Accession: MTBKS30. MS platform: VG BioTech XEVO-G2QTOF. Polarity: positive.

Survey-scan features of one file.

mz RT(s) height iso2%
219.981 44 5.6e2 -
610.898 44 4.2e2 -
754.868 44 3.4e2 -
157.015 44 6.1e2 -
220.977 44 4.6e2 -
68.976 44 4.3e2 -
123.040 44 3.2e2 -
204.969 44 6.5e2 -
288.956 44 6.0e2 -
297.943 44 4.6e2 -
611.874 44 3.7e2 -
612.886 44 5.9e2 -
468.910 44 4.1e2 -
415.875 44 3.4e2 -
639.869 44 7.3e2 -
271.949 44 6.2e2 -
107.000 44 4.9e2 -
453.902 44 3.9e2 -
525.904 45 7.6e2 -
496.909 45 7.2e2 -
498.908 45 7.0e2 -
452.908 45 5.9e2 -
582.892 45 5.9e2 -
450.904 45 5.8e2 -
356.931 45 4.9e2 -
240.953 45 4.5e2 -
451.903 45 4.0e2 -
314.947 45 3.6e2 -
470.911 45 3.5e2 -
160.993 45 3.5e2 -
354.931 45 7.6e2 -
584.896 45 7.2e2 -
413.927 45 4.2e2 -
528.900 45 3.2e2 -
82.537 45 7.7e2 -
265.016 45 6.8e2 -
243.000 45 5.9e2 -
527.900 45 4.9e2 -
316.951 45 4.7e2 -
643.897 45 4.6e2 -
583.899 45 4.5e2 -
141.956 45 4.1e2 -
314.959 45 3.8e2 -
386.925 45 7.5e2 -
220.982 45 7.1e2 -
496.916 45 5.0e2 -
613.887 45 3.9e2 -
451.908 45 3.8e2 -
454.899 45 3.1e2 -
87.993 45 7.2e2 -
185.962 45 5.3e2 -
272.943 45 4.8e2 -
287.959 45 4.7e2 -
315.955 45 3.7e2 -
414.879 45 3.4e2 -
113.008 45 3.1e2 -
314.952 45 7.1e2 -
141.960 45 4.6e2 -
106.007 45 4.4e2 -
355.934 45 4.3e2 -
611.894 45 4.2e2 -
755.864 45 3.2e2 -
869.828 45 3.2e2 -
526.902 45 8.4e2 -
271.946 45 5.5e2 -
298.943 45 4.6e2 -
582.914 45 4.0e2 -
228.972 45 3.3e2 -
106.003 45 5.6e2 -
140.961 45 3.6e2 -
158.016 45 3.1e2 -
525.896 45 5.7e2 -
158.011 45 4.1e2 -
413.919 45 3.8e2 -
100.024 45 3.2e2 -
82.013 46 6.4e2 -
227.987 46 5.7e2 -
452.904 46 5.2e2 -
66.019 46 5.1e2 -
611.883 46 4.3e2 -
157.018 46 3.5e2 -
642.872 46 6.3e2 -
94.546 46 3.2e2 -
610.880 46 5.0e2 -
642.904 46 5.0e2 -
413.869 46 4.6e2 -
288.960 46 3.7e2 -
468.911 46 3.4e2 -
231.922 46 3.3e2 -
243.997 46 3.2e2 -
125.987 46 4.5e2 -
612.903 46 4.0e2 -
582.893 46 3.2e2 -
410.928 46 7.9e2 -
642.884 46 6.7e2 -
198.939 46 5.4e2 -
498.913 46 5.1e2 -
68.984 46 3.2e2 -
640.901 46 6.3e2 -
450.889 47 3.5e2 -
271.942 47 3.2e2 -
288.954 47 3.9e2 -
434.845 47 6.3e2 -
352.877 47 4.3e2 -
351.882 47 4.0e2 -
520.800 47 7.4e2 -
520.820 47 6.7e2 -
602.774 47 5.3e2 -
519.815 47 4.0e2 -
324.861 47 8.5e2 -
472.813 47 5.1e2 -
304.893 47 3.9e2 -
406.836 47 8.3e2 -
323.873 47 4.6e2 -
474.814 47 3.8e2 -
489.781 47 3.8e2 -
688.732 47 3.4e2 -
572.753 48 8.1e2 -
656.702 48 7.1e2 -
658.713 48 5.9e2 -
826.642 48 3.6e2 -
740.694 48 3.3e2 -
656.714 48 7.1e2 -
358.835 48 7.0e2 -
910.602 48 3.8e2 -
710.670 48 3.8e2 -
742.667 48 3.5e2 -
794.631 48 8.4e2 -
406.829 48 3.8e2 -
490.799 48 5.0e2 -
998.516 48 3.4e2 -
878.589 49 8.2e2 -
862.598 49 6.0e2 -
276.873 49 5.5e2 -
963.530 49 3.8e2 -
1050.491 49 3.4e2 -
796.627 49 7.2e2 -
1090.479 49 4.6e2 -
948.546 49 4.5e2 -
1214.421 49 3.7e2 -
1116.502 49 3.4e2 -
798.629 49 3.4e2 -
997.529 49 3.3e2 -
1047.476 49 3.9e2 -
864.601 49 3.3e2 -
922.567 49 3.1e2 -
921.533 49 3.0e2 -
444.791 49 6.0e2 -
946.568 49 5.6e2 61
1005.528 49 5.1e2 -
1048.515 49 4.8e2 -
1089.492 49 3.7e2 -
1175.457 49 3.1e2 -
879.585 49 5.1e2 -
778.650 49 4.2e2 -
1091.471 49 4.1e2 -
1298.388 49 3.9e2 -
1173.427 49 3.9e2 -
1081.496 49 3.8e2 -
630.698 49 3.7e2 -
1049.493 49 3.6e2 -
1131.461 49 5.1e2 -
694.671 49 4.9e2 -
1047.516 49 4.5e2 -
1116.479 49 3.8e2 -
1133.442 49 3.6e2 -
610.706 49 3.3e2 -
964.519 49 7.0e2 -
1089.477 49 6.3e2 -
610.720 49 6.2e2 -
1006.520 49 5.9e2 -
543.750 49 4.3e2 -
1384.334 49 3.8e2 -
1215.424 49 3.6e2 -
864.593 49 3.4e2 -
1166.457 49 3.3e2 -
913.564 49 3.2e2 -
1175.438 49 3.2e2 -
1030.522 49 3.1e2 -
1046.494 49 8.3e2 -
921.564 49 4.0e2 -
1039.527 49 3.3e2 -
1173.465 49 3.2e2 -
1132.446 49 7.3e2 -
1050.500 49 6.3e2 -
1300.379 49 5.0e2 -
462.758 49 4.7e2 -
955.553 49 4.3e2 -
1386.351 49 4.3e2 -
1384.367 49 3.7e2 -
1130.474 50 3.4e2 -
1007.531 50 3.1e2 -
528.750 50 6.8e2 -
276.869 50 4.2e2 -
922.553 50 3.6e2 -
376.809 50 7.8e2 -
966.543 50 4.8e2 -
694.686 50 4.4e2 -
123.926 50 4.2e2 -
382.767 50 3.5e2 -
798.615 50 3.4e2 -
573.751 50 7.6e2 -
794.635 50 5.4e2 -
153.944 50 4.5e2 -
293.855 50 4.3e2 -
296.810 50 3.8e2 -
489.793 50 5.5e2 -
626.673 50 4.3e2 -
251.030 50 4.6e2 -
632.666 50 4.2e2 -
418.730 50 4.1e2 -
489.784 50 3.8e2 -
296.817 50 4.5e2 -
536.694 50 3.7e2 -
517.804 50 3.5e2 -
306.946 50 8.4e2 -
573.769 50 5.0e2 -
499.798 50 3.8e2 -
450.742 50 8.4e2 -
534.690 50 6.6e2 -
237.911 51 6.5e2 -
296.806 51 4.9e2 -
196.860 51 3.9e2 -
642.793 51 3.9e2 -
392.908 51 3.6e2 -
183.961 51 5.5e2 -
392.901 51 3.2e2 -
249.910 51 6.7e2 -
333.891 51 4.1e2 -
286.781 51 5.3e2 -
380.884 51 5.7e2 -
173.124 51 3.4e2 -
336.953 51 6.8e2 -
222.030 51 4.8e2 -
345.889 51 5.0e2 -
399.147 51 3.4e2 -
156.074 51 3.3e2 -
175.143 51 6.0e2 -
342.105 51 4.2e2 -
168.004 51 4.2e2 -
74.022 51 3.5e2 -
399.860 51 3.5e2 -
106.049 52 5.0e2 -
519.781 52 3.8e2 -
286.139 52 5.3e2 -
88.039 52 4.7e2 -
176.892 52 5.7e2 -
249.036 52 8.5e2 -
184.073 52 7.9e2 -
472.883 52 4.9e2 -
382.081 52 4.6e2 -
312.815 52 3.3e2 -
446.760 52 7.3e2 -
348.781 52 4.9e2 -
116.033 52 8.5e2 -
175.115 52 3.8e2 -
286.144 52 3.8e2 -
216.058 52 3.2e2 -
258.110 52 4.4e2 -
101.071 52 3.3e2 -
258.111 53 6.3e2 -
279.050 53 5.6e2 -
132.112 53 4.4e2 -
279.042 53 5.8e2 -
113.070 53 5.6e2 -
173.131 53 3.2e2 -
85.027 53 3.1e2 -
472.834 53 5.1e2 -
322.968 53 3.3e2 -
285.011 53 4.4e2 -
219.024 53 4.0e2 -
310.823 53 3.4e2 -
357.247 54 4.1e2 -
258.107 54 4.0e2 -
472.847 54 3.9e2 -
290.969 54 3.6e2 -
247.056 54 5.6e2 -
212.847 54 3.9e2 -
261.035 54 3.3e2 -
298.987 54 5.5e2 -
285.018 54 4.7e2 -
219.027 54 4.3e2 -
173.020 54 3.9e2 -
353.082 55 6.5e2 -
259.903 55 4.9e2 -
128.951 55 4.2e2 -
114.972 55 4.1e2 -
114.969 55 4.2e2 -
130.965 55 5.7e2 -
249.041 55 3.2e2 -
335.976 55 4.9e2 -
254.148 55 3.9e2 -
176.098 56 4.8e2 -
247.057 56 4.5e2 -
405.000 56 3.4e2 -
231.021 56 3.3e2 -
306.004 56 6.0e2 -
95.049 56 4.6e2 -
486.030 56 4.4e2 -
384.079 56 6.1e2 -
517.007 56 5.4e2 -
494.007 56 4.5e2 -
379.170 56 3.8e2 -
738.160 56 6.5e2 -
723.203 56 5.5e2 -
109.028 56 5.0e2 -
418.154 56 4.8e2 -
411.159 56 7.5e2 -
441.102 56 6.0e2 -
225.016 56 6.0e2 -
418.159 56 3.4e2 -
836.132 56 5.0e2 -
231.029 56 3.5e2 -
323.078 56 3.3e2 -
476.162 56 7.9e2 -
163.059 56 7.9e2 -
739.154 56 5.0e2 -
414.038 56 5.0e2 -
525.179 56 4.4e2 -
233.981 56 3.9e2 -
577.099 56 3.5e2 -
738.130 56 3.4e2 -
276.113 56 3.3e2 -
97.027 56 8.2e2 -
279.046 56 7.7e2 -
115.037 56 5.0e2 -
247.053 56 3.4e2 -
69.033 57 7.0e2 -
495.022 57 7.0e2 -
543.139 57 4.8e2 -
379.177 57 3.8e2 -
558.086 57 3.4e2 -
783.221 57 3.2e2 -
118.049 57 3.1e2 -
426.155 57 8.0e2 -
345.138 57 7.9e2 -
245.086 57 7.2e2 -
490.163 57 6.4e2 -
837.119 57 5.2e2 -
162.077 57 3.7e2 -
189.038 57 3.1e2 -
294.004 57 6.5e2 -
203.048 57 4.5e2 -
279.052 57 4.4e2 -
558.077 57 3.7e2 -
335.076 57 3.2e2 -
139.036 57 7.0e2 -
739.142 57 3.8e2 -
348.065 57 3.2e2 -
99.044 57 3.1e2 -
160.099 57 3.1e2 -
307.083 57 6.5e2 -
159.076 57 4.6e2 -
140.105 57 4.3e2 -
837.150 57 4.0e2 -
113.023 57 3.8e2 -
343.110 57 3.5e2 -
525.173 57 3.3e2 -
187.107 57 3.2e2 -
343.120 57 6.5e2 -
414.048 57 6.3e2 -
543.132 57 6.2e2 -
739.166 57 5.9e2 -
247.105 57 5.5e2 -
149.063 57 4.8e2 -
613.160 57 4.3e2 -
541.143 57 3.7e2 -
115.042 57 3.3e2 -
424.146 57 3.1e2 -
247.096 57 8.0e2 -
523.178 57 6.8e2 -
444.164 57 5.7e2 -
576.093 57 5.5e2 -
144.102 57 3.9e2 -
411.158 57 8.4e2 -
130.083 57 5.2e2 -
348.070 57 5.1e2 -
174.078 57 4.9e2 -
525.191 57 4.6e2 -
263.020 57 3.9e2 -
160.104 57 3.6e2 -
444.171 58 7.2e2 -
97.029 58 5.1e2 -
723.190 58 4.0e2 -
348.153 58 3.6e2 -
263.094 58 7.5e2 -
319.213 58 5.6e2 -
294.000 58 4.5e2 -
426.169 58 4.0e2 -
384.078 58 3.9e2 -
758.104 58 3.4e2 -
231.096 58 5.2e2 -
738.142 58 4.2e2 -
291.065 58 3.2e2 -
837.138 58 3.1e2 -
523.166 58 3.8e2 -
172.059 58 3.6e2 -
204.090 58 3.3e2 -
739.157 58 3.1e2 -
381.186 58 8.2e2 -
